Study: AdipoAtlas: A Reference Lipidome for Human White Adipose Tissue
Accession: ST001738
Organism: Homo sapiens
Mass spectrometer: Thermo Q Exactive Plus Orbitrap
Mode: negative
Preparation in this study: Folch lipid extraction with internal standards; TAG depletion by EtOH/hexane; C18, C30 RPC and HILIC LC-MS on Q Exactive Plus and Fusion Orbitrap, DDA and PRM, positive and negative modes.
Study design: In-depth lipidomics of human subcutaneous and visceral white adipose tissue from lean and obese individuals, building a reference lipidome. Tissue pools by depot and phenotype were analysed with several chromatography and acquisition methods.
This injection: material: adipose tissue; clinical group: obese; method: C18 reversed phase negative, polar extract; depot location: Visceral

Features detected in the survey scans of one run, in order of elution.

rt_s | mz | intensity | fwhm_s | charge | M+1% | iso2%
608 | 469.389 | 1.4e5 | 10 | - | - | -
608 | 293.176 | 9.9e4 | 24 | - | - | -
608 | 122.101 | 9.6e4 | 9 | - | - | -
608 | 531.382 | 9.0e4 | 9 | - | - | -
608 | 540.357 | 7.0e4 | 8 | 1 | 30 | -
608 | 909.745 | 6.7e4 | 7 | 1 | 51 | -
608 | 489.416 | 6.0e4 | 6 | - | - | -
608 | 525.312 | 5.5e4 | 9 | - | - | -
608 | 503.367 | 5.1e4 | 8 | - | - | -
608 | 895.779 | 4.6e4 | 5 | - | - | -
608 | 609.151 | 4.3e4 | 5 | - | - | -
608 | 550.317 | 4.3e4 | 9 | - | - | -
608 | 488.044 | 4.0e4 | 9 | - | - | -
608 | 582.404 | 3.8e4 | 10 | 1 | 40 | -
608 | 488.746 | 3.5e4 | 9 | - | - | -
609 | 101.934 | 1.1e5 | 23 | - | - | -
609 | 553.198 | 7.4e4 | 15 | 1 | 32 | -
609 | 715.444 | 4.0e4 | 10 | - | - | -
609 | 630.326 | 3.8e4 | 10 | - | - | -
609 | 349.236 | 1.8e5 | 11 | - | - | -
609 | 725.649 | 7.8e4 | 7 | - | - | -
609 | 117.019 | 7.4e4 | 29 | - | - | -
609 | 117.928 | 6.5e4 | 23 | - | - | -
609 | 381.144 | 3.6e4 | 13 | - | - | -
610 | 411.206 | 4.0e5 | 11 | 1 | 22 | -
610 | 160.935 | 2.7e5 | 4 | - | - | -
610 | 164.947 | 1.0e5 | 333 | - | - | -
610 | 389.175 | 8.7e4 | 8 | - | - | -
610 | 560.325 | 6.1e4 | 9 | - | - | -
610 | 379.147 | 4.1e4 | 11 | - | - | -
611 | 417.223 | 1.6e5 | 10 | 1 | 27 | -
611 | 283.255 | 8.4e4 | 9 | - | - | -
611 | 485.211 | 8.3e4 | 11 | - | - | -
611 | 400.147 | 7.6e4 | 12 | - | - | -
611 | 478.347 | 5.5e4 | 7 | - | - | -
611 | 783.431 | 4.6e4 | 12 | - | - | -
611 | 480.373 | 3.7e5 | 10 | - | - | -
611 | 488.376 | 1.7e5 | 9 | - | - | -
611 | 488.380 | 1.2e5 | 4 | - | - | -
611 | 536.373 | 1.0e5 | 9 | - | - | -
611 | 128.035 | 7.4e4 | 24 | - | - | -
611 | 468.182 | 7.1e4 | 10 | 1 | 33 | -
611 | 506.359 | 5.8e4 | 9 | 1 | 36 | -
611 | 488.365 | 5.3e4 | 8 | - | - | -
611 | 485.395 | 4.9e4 | 9 | - | - | -
611 | 689.172 | 4.9e4 | 13 | - | - | -
611 | 350.239 | 4.2e4 | 12 | - | - | -
611 | 512.393 | 3.7e4 | 9 | - | - | -
612 | 468.386 | 4.6e5 | 10 | - | - | -
612 | 488.414 | 2.2e5 | 7 | - | - | -
612 | 504.363 | 1.7e5 | 9 | - | - | -
612 | 724.645 | 1.6e5 | 8 | - | - | -
612 | 507.391 | 1.4e5 | 10 | 1 | 14 | -
612 | 894.776 | 1.4e5 | 8 | - | - | -
612 | 467.390 | 1.3e5 | 9 | 1 | 22 | -
612 | 488.371 | 9.5e4 | 8 | - | - | -
612 | 381.173 | 7.9e4 | 13 | - | - | -
612 | 647.429 | 7.6e4 | 8 | - | - | -
612 | 160.974 | 6.0e4 | 21 | - | - | -
612 | 480.197 | 6.0e4 | 13 | - | - | -
612 | 531.203 | 5.7e4 | 15 | - | - | -
612 | 478.385 | 5.6e4 | 7 | - | - | -
612 | 429.179 | 5.6e4 | 13 | - | - | -
612 | 532.385 | 4.3e4 | 8 | - | - | -
612 | 165.019 | 4.3e4 | 9 | - | - | -
612 | 472.176 | 4.0e4 | 5 | - | - | -
612 | 265.147 | 3.8e4 | 13 | - | - | -
612 | 231.931 | 2.2e5 | 19 | - | - | -
612 | 146.961 | 2.1e5 | 291 | - | - | -
612 | 327.254 | 1.7e5 | 10 | 1 | 22 | -
612 | 395.228 | 1.6e5 | 12 | - | - | -
612 | 187.942 | 1.1e5 | 11 | - | - | -
612 | 156.981 | 8.5e4 | 26 | - | - | -
612 | 161.935 | 4.6e4 | 9 | - | - | -
612 | 751.143 | 4.4e4 | 15 | - | - | -
613 | 478.349 | 5.6e4 | 5 | - | - | -
613 | 128.959 | 3.9e4 | 22 | - | - | -
613 | 108.935 | 1.9e5 | 365 | - | - | -
613 | 851.418 | 4.9e4 | 13 | 1 | 44 | -
613 | 226.918 | 4.6e4 | 44 | - | - | -
613 | 794.609 | 4.1e4 | 8 | - | - | -
613 | 180.862 | 3.9e4 | 6 | - | - | -
614 | 100.933 | 8.2e5 | 4 | - | - | -
614 | 186.929 | 2.6e5 | 316 | - | - | -
614 | 159.975 | 2.0e5 | 25 | - | - | -
614 | 463.216 | 1.3e5 | 15 | 1 | 31 | -
614 | 646.426 | 1.2e5 | 9 | - | - | -
614 | 443.222 | 7.1e4 | 9 | 1 | 21 | -
614 | 587.312 | 6.9e4 | 10 | - | - | -
614 | 204.124 | 6.2e4 | 26 | - | - | -
614 | 299.259 | 4.6e4 | 15 | - | - | -
614 | 176.952 | 4.4e4 | 13 | - | - | -
614 | 541.164 | 4.3e4 | 13 | - | - | -
614 | 541.307 | 4.2e4 | 10 | - | - | -
614 | 361.232 | 4.2e4 | 8 | - | - | -
614 | 396.231 | 3.7e4 | 13 | - | - | -
614 | 444.369 | 4.5e5 | 8 | - | - | -
614 | 479.193 | 2.6e5 | 14 | - | - | -
614 | 547.181 | 1.9e5 | 15 | 1 | 37 | -
614 | 615.168 | 1.5e5 | 18 | - | - | -
614 | 415.228 | 9.9e4 | 16 | 1 | 29 | -
614 | 683.155 | 7.8e4 | 15 | 1 | 29 | -
614 | 621.185 | 6.9e4 | 13 | - | - | -
614 | 397.226 | 3.7e4 | 10 | - | - | -
615 | 536.169 | 3.8e4 | 12 | - | - | -
615 | 157.050 | 5.9e4 | 33 | - | - | -
616 | 445.372 | 1.2e5 | 9 | - | - | -
616 | 434.340 | 1.1e5 | 8 | - | - | -
616 | 616.171 | 4.4e4 | 17 | - | - | -
617 | 440.374 | 7.0e4 | 9 | 1 | 34 | -
617 | 599.191 | 5.7e4 | 18 | 1 | 37 | -
620 | 410.176 | 8.0e4 | 9 | - | - | -
620 | 677.139 | 4.2e4 | 8 | 1 | 32 | -
621 | 497.307 | 1.4e5 | 10 | 1 | 38 | -
621 | 947.588 | 3.9e4 | 8 | 1 | 78 | -
621 | 496.311 | 3.6e4 | 9 | - | - | -
624 | 525.302 | 3.8e4 | 9 | - | - | -
626 | 154.919 | 5.5e4 | 162 | - | - | -
644 | 407.316 | 6.3e4 | 13 | - | - | -
647 | 465.304 | 5.0e5 | 10 | - | - | -
647 | 533.292 | 8.3e4 | 9 | 1 | 32 | -
647 | 539.359 | 5.1e4 | 10 | - | - | -
648 | 425.306 | 1.3e5 | 11 | 1 | 29 | -
649 | 466.307 | 1.4e5 | 10 | 1 | 16 | -
649 | 167.836 | 5.0e4 | 83 | - | - | -
649 | 451.343 | 4.4e4 | 20 | - | - | -
649 | 947.588 | 9.1e4 | 8 | 1 | 60 | -
652 | 983.565 | 3.8e4 | 8 | - | - | -
654 | 356.924 | 6.6e4 | 106 | - | - | -
654 | 459.327 | 6.3e4 | 10 | 1 | 37 | -
654 | 439.321 | 5.5e4 | 12 | 1 | 41 | -
654 | 259.933 | 6.3e4 | 106 | - | - | -
656 | 383.316 | 4.8e4 | 9 | - | - | -
656 | 394.891 | 9.1e4 | 109 | - | - | -
658 | 401.925 | 5.5e4 | 106 | - | - | -
659 | 352.912 | 7.6e4 | 104 | - | - | -
659 | 295.953 | 4.8e4 | 100 | - | - | -
660 | 225.897 | 4.3e4 | 86 | - | - | -
660 | 215.868 | 5.1e4 | 80 | - | - | -
661 | 432.865 | 4.0e4 | 105 | - | - | -
661 | 493.353 | 1.0e5 | 9 | 1 | 41 | -
661 | 462.879 | 7.5e4 | 106 | - | - | -
661 | 430.860 | 3.8e4 | 94 | - | - | -
662 | 169.833 | 4.1e4 | 86 | - | - | -
662 | 191.946 | 1.1e5 | 113 | - | - | -
663 | 206.972 | 4.4e5 | 90 | - | - | -
664 | 356.887 | 3.7e4 | 89 | - | - | -
665 | 296.951 | 4.8e4 | 106 | - | - | -
667 | 326.904 | 4.0e4 | 110 | - | - | -
667 | 539.359 | 7.0e4 | 10 | - | - | -
669 | 236.759 | 4.7e4 | 56 | - | - | -
669 | 395.908 | 5.8e4 | 106 | - | - | -
670 | 168.836 | 3.5e4 | 84 | - | - | -
670 | 502.411 | 1.2e5 | 10 | - | - | -
671 | 396.891 | 5.6e4 | 104 | - | - | -
673 | 300.902 | 1.6e5 | 109 | - | - | -
674 | 235.926 | 8.3e4 | 110 | - | - | -
674 | 228.903 | 5.4e4 | 110 | - | - | -
674 | 443.247 | 3.5e4 | 13 | - | - | -
676 | 310.931 | 8.5e5 | 58 | - | - | -
680 | 232.764 | 1.8e5 | 64 | - | - | -
680 | 232.914 | 1.6e5 | 112 | - | - | -
680 | 121.944 | 3.7e4 | 89 | - | - | -
681 | 239.949 | 4.4e4 | 83 | - | - | -
683 | 226.963 | 8.0e4 | 90 | - | - | -
684 | 479.320 | 8.4e4 | 10 | 1 | 31 | -
684 | 989.599 | 6.4e4 | 7 | 1 | 57 | -
684 | 333.898 | 4.0e4 | 90 | - | - | -
685 | 227.967 | 7.8e4 | 112 | - | - | -
685 | 358.861 | 3.6e4 | 105 | - | - | -
685 | 368.889 | 2.4e5 | 106 | 1 | 7 | 33
685 | 288.936 | 1.3e5 | 107 | - | - | -
685 | 510.881 | 1.3e5 | 106 | - | - | -
685 | 536.884 | 8.2e4 | 106 | - | - | -
685 | 469.912 | 4.3e4 | 105 | - | - | -
685 | 354.909 | 4.2e4 | 91 | - | - | -
685 | 463.895 | 4.2e4 | 104 | - | - | -
685 | 531.883 | 3.5e4 | 48 | - | - | -
686 | 230.766 | 1.6e5 | 64 | - | - | -
686 | 234.911 | 5.7e4 | 110 | - | - | -
686 | 438.874 | 5.3e4 | 105 | - | - | -
686 | 509.330 | 5.8e4 | 9 | 1 | 37 | -
687 | 333.938 | 9.2e4 | 107 | - | - | -
687 | 148.949 | 6.4e4 | 108 | - | - | -
689 | 170.833 | 5.8e4 | 85 | - | - | -
689 | 173.926 | 5.1e4 | 106 | - | - | -
690 | 197.963 | 7.0e4 | 105 | - | - | -
690 | 243.947 | 7.4e4 | 112 | - | - | -
691 | 284.924 | 5.4e4 | 106 | - | - | -
694 | 364.877 | 4.7e4 | 86 | - | - | -
695 | 234.761 | 1.2e5 | 56 | - | - | -
696 | 256.955 | 6.7e4 | 104 | - | - | -
697 | 363.941 | 5.3e4 | 93 | - | - | -
697 | 146.966 | 1.3e5 | 85 | - | - | -
697 | 513.253 | 6.6e4 | 10 | 1 | 37 | -
698 | 217.865 | 3.9e4 | 59 | - | - | -
698 | 498.847 | 4.4e4 | 94 | - | - | -
699 | 230.900 | 4.4e4 | 48 | - | - | -
699 | 566.834 | 3.9e4 | 91 | - | - | -
700 | 376.903 | 7.5e4 | 107 | - | - | -
